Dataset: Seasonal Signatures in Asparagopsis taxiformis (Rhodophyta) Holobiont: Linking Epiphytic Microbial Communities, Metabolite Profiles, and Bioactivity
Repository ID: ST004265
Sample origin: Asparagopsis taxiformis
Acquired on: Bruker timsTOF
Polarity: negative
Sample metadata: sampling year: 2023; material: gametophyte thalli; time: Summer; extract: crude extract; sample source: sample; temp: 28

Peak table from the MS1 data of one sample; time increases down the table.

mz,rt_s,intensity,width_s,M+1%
219.0152,25,4.2e4,5,-
173.0572,25,2.2e4,5,-
128.0354,25,1.3e4,9,-
174.0414,25,1.3e4,7,-
253.0935,27,7.4e5,13,10
141.0172,27,3.3e5,7,5
313.1150,27,5.6e4,5,12
160.8433,27,5.0e4,5,-
223.0205,27,4.6e4,7,-
116.9726,27,4.0e4,5,-
283.0294,27,3.5e4,13,-
178.9793,27,2.8e4,5,-
274.8229,27,2.7e4,5,-
276.8207,27,2.6e4,5,-
158.8454,27,2.5e4,5,-
162.8413,27,2.3e4,5,-
127.0019,27,1.8e4,5,-
243.0994,27,1.5e4,11,-
228.8980,27,1.5e4,9,-
146.0462,27,9.4e3,10,-
378.7287,27,8.8e3,9,-
168.0335,27,7.4e3,10,-
113.0231,27,6.5e3,7,-
106.9810,27,5.6e3,12,-
179.0566,27,4.1e3,15,-
161.0459,27,4.1e3,15,-
119.0353,27,3.8e3,15,-
182.8254,29,7.7e5,7,-
180.8274,29,3.9e5,7,-
184.8232,29,3.7e5,7,-
124.9916,29,2.0e5,9,3
333.0200,29,1.6e5,9,10
436.9262,29,1.1e5,7,-
138.8754,29,9.9e4,7,-
160.9223,29,9.6e4,9,-
162.9203,29,9.0e4,9,-
136.8778,29,7.9e4,7,-
163.8968,29,7.6e4,5,12
434.9278,29,5.6e4,7,-
438.9242,29,5.6e4,7,-
